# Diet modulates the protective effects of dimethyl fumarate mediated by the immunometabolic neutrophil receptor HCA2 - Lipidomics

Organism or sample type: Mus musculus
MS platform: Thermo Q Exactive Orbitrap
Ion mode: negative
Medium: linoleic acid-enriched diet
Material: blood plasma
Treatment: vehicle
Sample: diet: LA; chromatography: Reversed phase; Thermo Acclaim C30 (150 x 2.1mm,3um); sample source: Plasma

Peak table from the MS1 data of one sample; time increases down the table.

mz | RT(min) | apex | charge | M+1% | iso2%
465.788 | 0.42 | 3.9e4 | - | - | -
479.804 | 0.42 | 3.5e4 | - | - | -
483.798 | 0.53 | 3.9e4 | - | - | -
469.782 | 0.53 | 3.5e4 | - | - | -
483.798 | 0.82 | 3.8e4 | - | - | -
1663.931 | 1.19 | 1.1e6 | - | - | -
1222.667 | 1.19 | 8.5e5 | - | - | -
1641.859 | 1.19 | 7.3e5 | - | - | -
1598.833 | 1.19 | 6.9e5 | - | - | -
1509.781 | 1.19 | 6.9e5 | 1 | 69 | -
1387.742 | 1.22 | 9.0e5 | 1 | 56 | -
1431.767 | 1.22 | 8.3e5 | 1 | 66 | 55
1475.792 | 1.22 | 7.8e5 | - | - | -
1519.820 | 1.22 | 7.6e5 | 1 | 68 | 69
1563.846 | 1.22 | 6.6e5 | 1 | 78 | -
510.879 | 1.22 | 5.1e5 | - | - | -
1607.871 | 1.22 | 5.0e5 | - | - | -
1477.797 | 1.22 | 5.0e5 | - | - | -
1609.872 | 1.22 | 3.9e5 | - | - | -
1566.847 | 1.22 | 3.3e5 | - | - | -
1665.826 | 1.22 | 3.2e5 | 1 | 88 | -
1445.699 | 1.22 | 3.1e5 | - | - | -
1697.925 | 1.22 | 3.0e5 | - | - | -
1709.851 | 1.22 | 2.8e5 | 1 | 87 | 61
1579.775 | 1.22 | 2.5e5 | - | - | -
1784.976 | 1.22 | 2.1e5 | - | - | -
604.872 | 1.22 | 1.7e5 | - | - | -
1343.714 | 1.24 | 8.2e5 | 1 | 57 | 49
568.838 | 1.24 | 5.1e5 | - | - | -
1255.662 | 1.24 | 4.9e5 | - | - | -
636.825 | 1.24 | 2.9e5 | - | - | -
1401.671 | 1.24 | 2.2e5 | - | - | -
524.895 | 1.24 | 2.0e5 | - | - | -
674.725 | 1.24 | 1.4e5 | - | - | -
1211.637 | 1.28 | 4.5e5 | 1 | 51 | -
1739.950 | 1.28 | 2.6e5 | 1 | 119 | -
395.095 | 1.32 | 4.7e5 | - | - | -
1390.742 | 1.32 | 2.3e5 | - | - | -
430.961 | 1.36 | 1.1e6 | - | - | -
418.999 | 1.36 | 8.8e5 | - | - | -
665.090 | 1.40 | 1.0e6 | - | - | -
687.073 | 1.40 | 1.0e6 | - | - | -
649.120 | 1.40 | 1.0e6 | 1 | 31 | -
269.075 | 1.40 | 9.6e5 | - | - | -
627.138 | 1.40 | 9.0e5 | 1 | 32 | -
366.985 | 1.40 | 5.1e5 | - | - | -
681.058 | 1.40 | 4.0e5 | - | - | -
333.023 | 1.40 | 3.0e5 | - | - | -
737.048 | 1.40 | 2.8e5 | - | - | -
621.121 | 1.45 | 9.4e5 | - | - | -
643.105 | 1.45 | 9.2e5 | - | - | -
753.021 | 1.45 | 3.2e5 | - | - | -
658.067 | 1.45 | 2.9e5 | - | - | -
747.008 | 1.45 | 2.8e5 | - | - | -
292.079 | 1.45 | 2.4e5 | - | - | -
449.275 | 1.50 | 7.8e5 | - | - | -
283.155 | 1.50 | 4.5e5 | - | - | -
979.164 | 1.50 | 3.2e5 | - | - | -
441.244 | 1.50 | 2.8e5 | - | - | -
300.004 | 1.56 | 1.1e6 | - | - | -
439.246 | 1.56 | 9.4e5 | - | - | -
498.289 | 1.56 | 8.8e5 | - | - | -
403.270 | 1.56 | 2.9e5 | - | - | -
725.026 | 1.56 | 2.8e5 | - | - | -
1017.113 | 1.56 | 2.1e5 | - | - | -
407.280 | 1.60 | 1.0e6 | - | - | -
341.999 | 1.60 | 1.0e6 | - | - | -
497.167 | 1.60 | 8.2e5 | 1 | 27 | -
309.040 | 1.60 | 2.5e5 | - | - | -
995.130 | 1.60 | 2.3e5 | - | - | -
680.049 | 1.60 | 1.9e5 | - | - | -
1039.095 | 1.60 | 1.9e5 | - | - | -
267.160 | 1.62 | 7.6e5 | 1 | 15 | -
365.023 | 1.62 | 5.2e5 | - | - | -
367.020 | 1.62 | 2.1e5 | - | - | -
582.341 | 1.62 | 2.1e5 | - | - | -
1010.093 | 1.62 | 1.7e5 | - | - | -
702.031 | 1.62 | 1.4e5 | - | - | -
431.220 | 1.67 | 2.9e5 | - | - | -
395.243 | 1.70 | 4.8e5 | - | - | -
269.176 | 1.70 | 1.8e5 | - | - | -
683.057 | 1.70 | 1.0e5 | - | - | -
339.217 | 1.70 | 7.1e4 | - | - | -
293.175 | 1.73 | 3.2e5 | - | - | -
306.174 | 1.73 | 2.8e5 | - | - | -
311.222 | 1.73 | 2.2e5 | - | - | -
491.337 | 1.73 | 1.9e5 | - | - | -
438.213 | 1.73 | 1.3e5 | - | - | -
323.222 | 1.73 | 7.8e4 | - | - | -
1026.059 | 1.73 | 7.6e4 | - | - | -
972.140 | 1.73 | 7.4e4 | - | - | -
583.256 | 1.77 | 2.0e5 | - | - | -
752.335 | 1.77 | 1.7e5 | - | - | -
730.353 | 1.77 | 1.7e5 | - | - | -
387.275 | 1.77 | 1.2e5 | - | - | -
325.238 | 1.77 | 7.3e4 | - | - | -
339.253 | 1.77 | 6.6e4 | - | - | -
528.294 | 1.80 | 3.7e5 | 1 | 16 | -
420.217 | 1.80 | 2.3e5 | - | - | -
552.255 | 1.80 | 1.7e5 | - | - | -
474.238 | 1.80 | 1.5e5 | - | - | -
923.538 | 1.80 | 1.3e5 | - | - | -
768.303 | 1.80 | 1.2e5 | - | - | -
1119.318 | 1.80 | 9.9e4 | - | - | -
263.165 | 1.80 | 9.5e4 | - | - | -
790.285 | 1.80 | 8.3e4 | - | - | -
396.215 | 1.84 | 4.1e5 | 1 | 21 | -
281.175 | 1.84 | 1.0e5 | - | - | -
655.442 | 1.84 | 9.6e4 | - | - | -
313.238 | 1.87 | 4.5e5 | 1 | 25 | -
454.221 | 1.87 | 1.7e5 | - | - | -
283.191 | 1.87 | 9.2e4 | - | - | -
721.007 | 1.87 | 5.5e4 | - | - | -
510.283 | 1.91 | 2.0e5 | - | - | -
403.065 | 1.91 | 8.3e4 | - | - | -
343.062 | 1.91 | 6.0e4 | - | - | -
1001.144 | 1.94 | 6.1e4 | - | - | -
985.174 | 1.94 | 4.1e4 | - | - | -
305.031 | 1.94 | 3.7e4 | - | - | -
666.089 | 1.97 | 5.0e4 | - | - | -
674.006 | 1.97 | 3.8e4 | - | - | -
277.180 | 2.00 | 1.6e5 | - | - | -
295.191 | 2.00 | 1.3e5 | - | - | -
710.979 | 2.00 | 1.2e5 | 1 | 57 | -
688.997 | 2.00 | 9.8e4 | - | - | -
1025.053 | 2.00 | 6.6e4 | - | - | -
1076.038 | 2.00 | 6.0e4 | - | - | -
1048.041 | 2.00 | 5.4e4 | - | - | -
1113.990 | 2.00 | 5.1e4 | - | - | -
321.147 | 2.00 | 4.2e4 | - | - | -
440.990 | 2.00 | 3.6e4 | - | - | -
297.152 | 2.03 | 8.6e5 | 1 | 18 | 5
418.999 | 2.03 | 7.7e4 | - | - | -
737.047 | 2.03 | 5.9e4 | - | - | -
1084.987 | 2.03 | 4.8e4 | - | - | -
749.004 | 2.03 | 4.2e4 | - | - | -
742.988 | 2.03 | 3.3e4 | - | - | -
1069.016 | 2.05 | 5.2e4 | - | - | -
739.987 | 2.05 | 4.6e4 | - | - | -
485.068 | 2.08 | 2.2e5 | 1 | 26 | -
536.299 | 2.08 | 9.2e4 | - | - | -
425.016 | 2.08 | 6.1e4 | - | - | -
593.273 | 2.08 | 4.6e4 | - | - | -
659.474 | 2.08 | 4.3e4 | - | - | -
543.257 | 2.11 | 8.1e4 | - | - | -
357.228 | 2.13 | 1.0e5 | - | - | -
285.207 | 2.13 | 1.0e5 | - | - | -
610.315 | 2.13 | 8.8e4 | - | - | -
486.986 | 2.13 | 4.3e4 | - | - | -
334.205 | 2.16 | 1.3e5 | - | - | -
550.294 | 2.16 | 7.6e4 | - | - | -
586.315 | 2.18 | 7.4e5 | 1 | 29 | -
309.174 | 2.18 | 6.0e5 | 1 | 15 | -
526.293 | 2.18 | 3.7e5 | - | - | -
327.180 | 2.18 | 8.4e4 | - | - | -
315.253 | 2.21 | 6.8e5 | 1 | 21 | -
569.273 | 2.21 | 2.3e5 | - | - | -
643.288 | 2.21 | 1.7e5 | - | - | -
404.247 | 2.21 | 6.7e4 | - | - | -
761.505 | 2.24 | 2.5e5 | - | - | -
780.366 | 2.24 | 2.3e5 | - | - | -
309.207 | 2.24 | 2.0e5 | - | - | -
501.300 | 2.24 | 1.7e5 | - | - | -
323.222 | 2.24 | 9.1e4 | - | - | -
502.293 | 2.27 | 1.2e6 | 1 | 33 | -
580.286 | 2.27 | 8.2e5 | 1 | 32 | -
311.222 | 2.27 | 3.0e5 | - | - | -
811.296 | 2.27 | 2.8e5 | - | - | -
648.273 | 2.27 | 2.8e5 | - | - | -
778.469 | 2.27 | 2.3e5 | - | - | -
1030.616 | 2.27 | 1.8e5 | - | - | -
596.260 | 2.27 | 1.7e5 | - | - | -
802.348 | 2.27 | 1.3e5 | - | - | -
1147.351 | 2.27 | 1.1e5 | - | - | -
277.217 | 2.27 | 9.6e4 | - | - | -
321.207 | 2.27 | 9.3e4 | - | - | -
556.324 | 2.32 | 6.2e5 | 1 | 29 | -
502.271 | 2.32 | 2.2e5 | - | - | -
687.275 | 2.32 | 1.8e5 | - | - | -
630.301 | 2.32 | 1.6e5 | - | - | -
339.199 | 2.32 | 1.6e5 | - | - | -
758.385 | 2.32 | 1.3e5 | - | - | -
606.341 | 2.32 | 9.0e4 | - | - | -
1005.616 | 2.36 | 9.7e5 | 1 | 49 | -
424.246 | 2.36 | 3.8e5 | - | - | -
353.199 | 2.36 | 3.4e5 | - | - | -
1073.602 | 2.36 | 3.1e5 | - | - | -
391.285 | 2.36 | 2.4e5 | - | - | -
582.340 | 2.41 | 5.7e5 | - | - | -
606.302 | 2.45 | 7.0e5 | - | - | -
327.232 | 2.45 | 5.6e5 | - | - | -
680.318 | 2.45 | 4.7e5 | - | - | -
1651.997 | 2.54 | 1.1e6 | - | - | -
632.356 | 2.54 | 1.0e6 | - | - | -
656.317 | 2.54 | 8.8e5 | - | - | -
293.178 | 2.54 | 7.6e5 | - | - | -
1175.647 | 2.58 | 1.1e6 | - | - | -
2191.306 | 2.67 | 1.0e6 | - | - | -
505.257 | 2.67 | 6.5e5 | - | - | -
554.300 | 2.67 | 6.3e5 | - | - | -
1515.943 | 2.69 | 1.1e6 | - | - | -
1219.632 | 2.73 | 8.3e5 | 1 | 75 | -
344.997 | 2.76 | 3.0e5 | - | - | -
341.998 | 2.76 | 2.0e5 | - | - | -
492.309 | 2.84 | 1.0e6 | - | - | -
1110.678 | 2.88 | 1.1e6 | - | - | -
658.333 | 2.88 | 9.9e5 | 1 | 35 | -
1177.659 | 2.88 | 6.1e5 | 1 | 45 | -
315.041 | 2.88 | 4.6e5 | - | - | -
634.372 | 2.88 | 4.0e5 | - | - | -
1153.662 | 2.93 | 9.1e5 | - | - | -
1135.693 | 2.93 | 8.8e5 | 1 | 57 | -
329.248 | 2.93 | 5.5e5 | - | - | -
502.293 | 2.98 | 1.1e6 | - | - | -
560.298 | 3.04 | 7.8e5 | - | - | -
530.303 | 3.13 | 6.7e5 | - | - | -
378.240 | 3.20 | 4.5e5 | - | - | -
556.317 | 3.26 | 7.1e5 | - | - | -
1616.082 | 3.30 | 1.2e6 | - | - | -
1223.667 | 3.38 | 9.0e5 | - | - | -
2147.299 | 3.38 | 5.2e5 | 1 | 108 | -
2058.243 | 3.42 | 9.5e5 | 1 | 115 | -
2102.269 | 3.42 | 7.0e5 | 1 | 107 | 86
2061.254 | 3.42 | 3.8e5 | - | - | -
344.997 | 3.42 | 2.5e5 | - | - | -
653.404 | 3.47 | 9.6e5 | 1 | 45 | -
524.334 | 3.47 | 4.8e5 | - | - | -
464.313 | 3.47 | 3.3e5 | - | - | -
307.263 | 3.47 | 3.3e5 | - | - | -
1725.052 | 3.47 | 3.1e5 | - | - | -
1636.999 | 3.47 | 1.8e5 | - | - | -
660.348 | 3.51 | 3.7e5 | 1 | 31 | -
728.335 | 3.51 | 1.7e5 | - | - | -
1862.079 | 3.51 | 1.7e5 | 1 | 76 | -
1547.948 | 3.51 | 1.5e5 | - | - | -
1906.105 | 3.51 | 1.4e5 | 1 | 109 | -
325.183 | 3.51 | 1.3e5 | - | - | -
291.082 | 3.51 | 9.5e4 | - | - | -
379.244 | 3.51 | 8.2e4 | - | - | -
504.309 | 3.57 | 2.1e5 | - | - | -
463.290 | 3.57 | 1.5e5 | - | - | -
494.324 | 3.62 | 1.2e6 | 1 | 32 | -
436.282 | 3.62 | 7.9e5 | - | - | -
622.333 | 3.62 | 2.2e5 | - | - | -
1774.028 | 3.62 | 1.7e5 | 1 | 84 | -
1730.000 | 3.62 | 1.3e5 | - | - | -
255.233 | 3.62 | 1.1e5 | - | - | -
1573.963 | 3.66 | 1.1e6 | 1 | 80 | 38
1529.938 | 3.66 | 7.1e5 | 1 | 85 | 39
494.288 | 3.66 | 1.8e5 | - | - | -
269.248 | 3.66 | 1.6e5 | - | - | -
690.320 | 3.66 | 9.5e4 | - | - | -
492.345 | 3.70 | 1.0e6 | 1 | 24 | -
552.367 | 3.70 | 7.6e5 | 1 | 35 | -
660.167 | 3.70 | 6.6e5 | 1 | 44 | -
1485.911 | 3.70 | 5.4e5 | 1 | 74 | 39
570.171 | 3.70 | 4.7e5 | 1 | 51 | -
1441.886 | 3.70 | 3.1e5 | 1 | 90 | 32
602.161 | 3.70 | 2.5e5 | 1 | 43 | -
466.293 | 3.70 | 2.0e5 | - | - | -
1397.859 | 3.70 | 1.9e5 | - | - | -
438.298 | 3.70 | 1.7e5 | - | - | -
380.256 | 3.70 | 1.2e5 | - | - | -
682.148 | 3.70 | 9.8e4 | - | - | -
580.361 | 3.75 | 7.3e5 | 1 | 31 | -
520.340 | 3.75 | 5.2e5 | - | - | -
271.227 | 3.75 | 1.4e5 | - | - | -
339.199 | 3.75 | 1.3e5 | - | - | -
674.219 | 3.75 | 6.2e4 | - | - | -
533.332 | 3.79 | 2.8e5 | - | - | -
618.377 | 3.84 | 4.8e5 | - | - | -
489.306 | 3.84 | 4.8e5 | - | - | -
558.356 | 3.84 | 3.7e5 | 1 | 51 | -
1390.719 | 3.84 | 3.0e5 | - | - | -
489.277 | 3.84 | 2.4e5 | - | - | -
347.222 | 3.84 | 2.3e5 | - | - | -
1819.047 | 3.87 | 7.0e5 | - | - | -
1753.066 | 3.87 | 5.8e5 | - | - | -
772.323 | 3.87 | 5.6e5 | - | - | -
361.163 | 3.87 | 4.1e5 | - | - | -
295.263 | 3.87 | 3.8e5 | - | - | -
867.358 | 3.87 | 3.7e5 | - | - | -
315.041 | 3.87 | 3.4e5 | - | - | -
694.431 | 3.87 | 2.2e5 | - | - | -
297.243 | 3.87 | 2.2e5 | - | - | -
321.242 | 3.87 | 1.4e5 | - | - | -
2274.415 | 3.94 | 9.7e5 | 1 | 102 | 81
293.175 | 3.94 | 5.2e5 | - | - | -
2729.770 | 3.97 | 1.1e6 | 1 | 180 | -
558.332 | 3.97 | 1.0e6 | - | - | -
303.232 | 4.00 | 9.7e5 | - | - | -
2798.767 | 4.00 | 7.9e5 | - | - | -
1135.752 | 4.00 | 6.3e5 | - | - | -
1106.746 | 4.00 | 4.5e5 | - | - | -
309.279 | 4.04 | 5.1e5 | - | - | -
1071.659 | 4.10 | 8.5e5 | - | - | -
548.296 | 4.10 | 8.3e5 | - | - | -
1595.019 | 4.10 | 6.0e5 | - | - | -
1185.728 | 4.10 | 3.9e5 | - | - | -
1295.685 | 4.13 | 9.6e5 | - | - | -
1139.646 | 4.13 | 4.8e5 | - | - | -
1363.672 | 4.13 | 4.4e5 | - | - | -
638.354 | 4.13 | 2.7e5 | - | - | -
578.382 | 4.16 | 6.3e5 | 1 | 24 | -
772.323 | 4.16 | 6.0e5 | 1 | 39 | -
840.311 | 4.16 | 3.8e5 | 1 | 35 | -
361.162 | 4.16 | 2.7e5 | - | - | -
1431.659 | 4.16 | 2.2e5 | - | - | -
1221.657 | 4.16 | 2.0e5 | - | - | -
684.272 | 4.16 | 1.9e5 | - | - | -
884.337 | 4.19 | 8.4e4 | - | - | -
1567.636 | 4.19 | 7.4e4 | - | - | -
1105.741 | 4.19 | 6.7e4 | - | - | -
825.107 | 4.21 | 8.8e5 | 1 | 50 | 28
680.456 | 4.21 | 2.5e5 | 1 | 49 | -
908.298 | 4.21 | 2.3e5 | - | - | -
976.286 | 4.21 | 2.0e5 | - | - | -
1044.273 | 4.21 | 1.5e5 | - | - | -
797.112 | 4.21 | 1.5e5 | - | - | -
1206.667 | 4.21 | 1.4e5 | - | - | -
1013.600 | 4.21 | 1.2e5 | 1 | 70 | -
815.078 | 4.21 | 8.0e4 | 1 | 62 | -
842.097 | 4.21 | 6.7e4 | - | - | -
661.456 | 4.21 | 6.3e4 | - | - | -
830.283 | 4.21 | 6.0e4 | - | - | -
541.334 | 4.21 | 5.0e4 | - | - | -
481.331 | 4.21 | 4.9e4 | - | - | -
1093.303 | 4.21 | 4.6e4 | - | - | -
721.325 | 4.21 | 4.2e4 | - | - | -
1160.659 | 4.21 | 4.0e4 | - | - | -
398.233 | 4.23 | 1.6e5 | - | - | -
441.202 | 4.23 | 1.4e5 | - | - | -
655.159 | 4.23 | 1.1e5 | 1 | 54 | -
1088.300 | 4.23 | 6.2e4 | - | - | -
1059.608 | 4.23 | 5.7e4 | - | - | -
966.256 | 4.23 | 5.6e4 | - | - | -
1180.248 | 4.23 | 4.4e4 | - | - | -
396.217 | 4.26 | 4.3e5 | 1 | 25 | -
1106.620 | 4.26 | 7.5e4 | - | - | -
1128.602 | 4.26 | 7.1e4 | 1 | 87 | -
313.078 | 4.26 | 5.8e4 | - | - | -
518.352 | 4.26 | 3.7e4 | - | - | -
605.238 | 4.28 | 4.5e5 | 1 | 48 | 10
627.220 | 4.28 | 2.7e5 | 1 | 38 | -
649.203 | 4.28 | 1.9e5 | 1 | 36 | -
1286.685 | 4.28 | 1.1e5 | 1 | 81 | 34
673.226 | 4.28 | 8.6e4 | 1 | 36 | -
741.214 | 4.28 | 6.3e4 | - | - | -
972.224 | 4.28 | 5.9e4 | - | - | -
492.345 | 4.28 | 5.0e4 | - | - | -
1167.520 | 4.28 | 4.4e4 | - | - | -
671.185 | 4.28 | 4.3e4 | - | - | -
859.537 | 4.31 | 3.1e5 | 1 | 58 | 15
299.259 | 4.31 | 9.7e4 | - | - | -
697.477 | 4.31 | 8.8e4 | 1 | 41 | -
329.248 | 4.31 | 8.4e4 | - | - | -
637.456 | 4.31 | 5.2e4 | - | - | -
739.172 | 4.31 | 4.2e4 | - | - | -
552.367 | 4.31 | 3.9e4 | - | - | -
873.516 | 4.34 | 7.6e4 | 1 | 55 | -
1312.700 | 4.34 | 7.3e4 | 1 | 66 | 45
997.607 | 4.34 | 6.4e4 | 2 | 69 | -
1043.613 | 4.34 | 4.3e4 | - | - | -
554.383 | 4.36 | 4.5e5 | 1 | 31 | 8
650.366 | 4.36 | 3.2e5 | 1 | 30 | 9
718.353 | 4.36 | 2.4e5 | 1 | 28 | -
481.298 | 4.36 | 2.4e5 | 1 | 24 | 15
491.322 | 4.36 | 2.2e5 | 1 | 31 | -
792.470 | 4.36 | 2.1e5 | 1 | 43 | 23
535.348 | 4.36 | 1.9e5 | 1 | 29 | -
786.341 | 4.36 | 1.5e5 | 1 | 32 | -
810.523 | 4.36 | 1.4e5 | 1 | 30 | -
922.316 | 4.36 | 1.0e5 | 1 | 39 | -
990.303 | 4.36 | 9.4e4 | 1 | 37 | -
1058.290 | 4.36 | 7.0e4 | 1 | 28 | -
860.458 | 4.36 | 6.6e4 | - | - | -
1203.649 | 4.36 | 5.5e4 | 1 | 61 | -
928.446 | 4.36 | 5.0e4 | - | - | -
608.394 | 4.36 | 4.5e4 | - | - | -
507.347 | 4.36 | 4.3e4 | - | - | -
419.315 | 4.36 | 4.0e4 | 1 | 40 | -
464.314 | 4.40 | 8.5e5 | 1 | 23 | -
463.289 | 4.40 | 8.2e5 | 1 | 28 | 4
494.362 | 4.40 | 5.0e5 | 1 | 29 | 5
297.280 | 4.40 | 2.2e5 | 1 | 22 | -
981.130 | 4.40 | 1.9e5 | 1 | 47 | 29
584.384 | 4.40 | 1.5e5 | 1 | 16 | 32
854.328 | 4.40 | 9.1e4 | 1 | 48 | -
531.276 | 4.40 | 7.9e4 | - | - | -
646.410 | 4.40 | 6.2e4 | - | - | -
532.302 | 4.40 | 6.0e4 | - | - | -
325.275 | 4.40 | 5.5e4 | - | - | -
622.370 | 4.40 | 5.4e4 | - | - | -
485.069 | 4.40 | 5.3e4 | - | - | -
856.529 | 4.40 | 5.0e4 | 1 | 61 | -
397.332 | 4.40 | 5.0e4 | 1 | 27 | -
690.358 | 4.40 | 4.8e4 | - | - | -
626.404 | 4.40 | 4.6e4 | - | - | -
297.047 | 4.40 | 4.3e4 | - | - | -
1126.278 | 4.40 | 4.3e4 | - | - | -
